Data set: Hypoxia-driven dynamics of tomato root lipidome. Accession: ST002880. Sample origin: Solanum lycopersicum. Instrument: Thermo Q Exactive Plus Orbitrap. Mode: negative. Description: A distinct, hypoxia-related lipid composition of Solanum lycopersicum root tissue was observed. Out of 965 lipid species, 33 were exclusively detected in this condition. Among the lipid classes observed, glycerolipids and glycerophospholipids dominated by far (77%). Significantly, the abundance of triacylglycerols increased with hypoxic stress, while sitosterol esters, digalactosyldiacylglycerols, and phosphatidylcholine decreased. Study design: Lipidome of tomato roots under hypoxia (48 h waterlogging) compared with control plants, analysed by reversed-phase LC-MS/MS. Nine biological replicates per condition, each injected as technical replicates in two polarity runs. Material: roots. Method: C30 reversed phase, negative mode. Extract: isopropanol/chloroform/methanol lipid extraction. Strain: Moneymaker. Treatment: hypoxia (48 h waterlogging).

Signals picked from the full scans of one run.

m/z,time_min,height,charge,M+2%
826.6327,20.49,7.4e4,1,-
699.5895,20.49,6.7e4,-,-
782.5253,20.52,1.5e5,1,-
115.9236,20.52,1.3e5,-,-
956.6661,20.52,1.1e5,1,-
159.0395,20.52,9.6e4,-,-
115.9598,20.52,9.3e4,-,-
636.5940,20.52,9.0e4,1,-
672.5707,20.52,6.9e4,-,-
116.9682,20.52,6.2e4,-,-
159.9818,20.54,9.2e4,-,-
843.6765,20.54,6.2e4,-,-
868.6078,20.57,5.6e5,1,-
158.9085,20.57,9.7e4,-,-
116.9238,20.57,9.0e4,-,-
144.9281,20.57,7.0e4,-,-
437.2059,20.60,2.3e5,-,-
768.5975,20.60,2.2e5,1,-
483.1959,20.60,1.3e5,-,-
737.5942,20.62,3.3e5,1,-
814.5877,20.62,2.7e5,1,25
783.5998,20.62,2.6e5,-,-
700.6104,20.62,2.4e5,1,-
158.9814,20.62,1.5e5,-,-
842.6710,20.62,1.1e5,-,-
115.9152,20.65,1.2e5,-,-
879.6350,20.68,1.9e5,1,27
159.0413,20.68,7.9e4,-,-
112.9799,20.70,1.9e5,-,-
763.6095,20.70,1.0e5,-,-
809.6160,20.70,6.7e4,-,-
870.6213,20.73,2.0e5,1,16
158.9897,20.73,6.3e4,-,-
112.9448,20.76,1.5e5,-,-
898.6549,20.76,1.4e5,1,-
780.5978,20.78,2.9e5,1,12
826.5876,20.78,2.8e5,1,25
117.0180,20.78,2.0e5,-,-
853.6196,20.78,1.0e5,1,-
113.0246,20.78,7.3e4,-,-
712.6104,20.81,3.0e5,1,-
224.8799,20.81,1.7e5,-,-
221.8784,20.81,1.6e5,-,-
158.9684,20.81,1.4e5,-,-
158.9690,20.81,1.2e5,-,-
115.9610,20.81,7.9e4,-,-
127.0388,20.84,8.7e4,-,-
772.5869,20.86,3.9e5,1,12
161.8930,20.86,9.3e4,-,-
737.5941,20.89,8.4e4,-,-
810.6015,20.92,1.2e5,1,-
685.6145,20.94,6.4e4,-,-
146.9222,20.97,3.3e5,-,-
551.1990,20.97,1.9e5,-,-
248.9603,20.97,7.9e4,-,-
763.6097,20.97,7.1e4,-,-
114.9327,21.05,4.3e5,-,-
535.4734,21.05,1.6e5,1,-
100.9245,21.08,4.0e5,-,-
527.4473,21.08,2.6e5,1,-
113.0232,21.08,2.3e5,-,-
112.9809,21.08,1.8e5,-,-
666.6044,21.08,8.7e4,1,-
116.9237,21.08,8.2e4,-,-
117.9178,21.10,4.9e5,-,-
136.8903,21.10,1.5e5,-,-
867.6360,21.10,1.3e5,1,-
158.9675,21.10,1.2e5,-,-
158.9806,21.10,1.0e5,-,-
986.6608,21.10,9.6e4,1,45
135.8936,21.10,7.0e4,-,-
872.6835,21.13,4.7e5,1,19
199.8505,21.13,1.4e5,-,-
115.9150,21.13,1.1e5,-,-
206.8828,21.13,9.0e4,-,-
127.0388,21.13,8.5e4,-,-
338.8578,21.13,6.4e4,-,-
552.2024,21.13,6.4e4,-,-
100.9246,21.16,4.9e5,-,-
200.8583,21.16,4.3e5,-,-
158.9814,21.16,1.4e5,-,-
598.1914,21.16,1.1e5,1,-
157.9000,21.16,1.1e5,-,-
176.9124,21.16,1.1e5,-,-
256.9063,21.16,1.1e5,-,-
201.8585,21.16,1.1e5,-,-
583.1364,21.16,1.1e5,1,-
407.1689,21.16,1.0e5,-,-
112.9977,21.16,9.3e4,-,-
116.9315,21.16,8.9e4,-,-
798.6030,21.16,8.5e4,1,-
144.9587,21.16,8.3e4,-,-
332.8554,21.16,6.9e4,-,-
144.9284,21.16,5.9e4,-,-
160.9174,21.18,3.2e5,-,-
333.8560,21.18,1.1e5,-,-
159.0396,21.18,9.7e4,-,-
115.9599,21.18,8.6e4,-,-
100.9447,21.18,6.1e4,-,-
134.8934,21.21,5.9e5,-,-
259.9008,21.21,2.1e5,-,-
336.8558,21.21,1.4e5,1,-
637.5891,21.21,1.3e5,1,-
116.9310,21.21,6.4e4,-,-
115.9405,21.24,9.2e4,-,-
696.6154,21.26,4.3e5,1,14
764.6026,21.26,2.5e5,1,12
136.8905,21.26,1.9e5,-,-
679.5676,21.26,1.5e5,1,-
844.6071,21.26,7.2e4,1,-
330.8571,21.29,1.0e5,-,-
824.6180,21.29,8.9e4,1,-
274.8959,21.29,8.1e4,-,-
212.8490,21.29,6.9e4,-,-
138.0185,21.32,2.7e5,-,-
192.8897,21.32,7.8e4,-,-
158.8922,21.32,7.7e4,-,-
114.9327,21.34,5.9e5,-,-
158.9682,21.34,1.2e5,-,-
334.8548,21.34,1.2e5,-,-
335.8562,21.34,9.2e4,-,-
144.9163,21.34,6.4e4,-,-
117.9178,21.37,5.0e5,-,-
828.6028,21.37,1.1e5,1,-
782.6140,21.37,8.3e4,-,-
714.6257,21.37,7.9e4,1,-
130.9278,21.40,3.0e5,-,-
974.7228,21.40,2.4e5,1,24
112.9804,21.40,2.1e5,-,-
115.9155,21.40,1.1e5,-,-
438.2093,21.40,7.1e4,-,-
984.6453,21.42,2.3e5,1,28
671.4889,21.42,1.0e5,1,-
555.4785,21.42,7.1e4,-,-
938.6555,21.45,1.2e5,1,-
158.9687,21.45,1.2e5,-,-
115.9239,21.45,1.0e5,-,-
158.9812,21.48,1.2e5,-,-
112.9458,21.48,1.0e5,-,-
824.6631,21.48,6.6e4,1,-
752.6024,21.50,2.1e5,1,11
509.4575,21.53,1.3e5,1,-
879.6359,21.53,6.3e4,1,-
947.5319,21.55,1.3e5,1,-
146.9222,21.61,2.9e5,-,-
112.9977,21.61,8.5e4,-,-
127.0388,21.66,8.5e4,-,-
133.9224,21.69,6.1e5,-,-
810.5927,21.69,5.5e5,1,19
100.9245,21.69,3.9e5,-,-
130.9278,21.69,2.7e5,-,-
112.9802,21.69,2.0e5,-,-
796.5407,21.69,6.0e4,-,-
200.8583,21.71,4.7e5,-,-
199.8504,21.71,1.5e5,-,-
303.8986,21.71,1.4e5,1,-
900.6704,21.71,1.3e5,1,-
146.9266,21.71,1.3e5,-,-
333.8560,21.71,1.1e5,-,-
583.1365,21.71,1.0e5,1,-
210.9159,21.71,9.0e4,-,-
330.8570,21.71,8.6e4,-,-
119.9230,21.71,7.7e4,-,-
113.0245,21.71,7.3e4,-,-
115.8792,21.71,7.1e4,-,-
882.6233,21.71,6.5e4,1,-
338.8578,21.71,6.0e4,-,-
259.9007,21.74,1.7e5,-,-
201.8585,21.74,1.1e5,-,-
334.8548,21.74,8.7e4,-,-
335.8563,21.74,7.8e4,-,-
160.9345,21.74,7.5e4,-,-
115.9608,21.74,7.2e4,-,-
226.9781,21.77,3.3e5,-,-
551.1989,21.77,1.6e5,-,-
336.8558,21.77,1.6e5,-,-
902.6950,21.77,1.5e5,1,27
115.9234,21.77,1.1e5,-,-
256.9062,21.77,9.2e4,-,-
274.8960,21.77,7.2e4,-,-
332.8553,21.77,6.8e4,-,-
248.9603,21.77,6.6e4,-,-
884.6387,21.79,1.2e5,1,28
407.1687,21.79,9.3e4,-,-
116.9314,21.79,7.2e4,-,-
158.9822,21.82,9.9e4,-,-
159.0411,21.82,6.9e4,-,-
886.6984,21.82,6.8e4,1,-
912.6704,21.85,3.3e5,1,21
115.9150,21.85,9.7e4,-,-
112.9802,21.87,2.0e5,-,-
158.9676,21.87,1.2e5,-,-
158.9689,21.87,1.0e5,-,-
113.0245,21.90,8.2e4,-,-
483.2111,21.90,6.1e4,-,-
158.9102,21.90,6.1e4,-,-
383.2594,21.95,4.5e5,-,-
680.6182,21.95,4.4e5,1,16
826.5510,21.95,2.4e5,1,28
716.5970,21.95,1.7e5,1,34
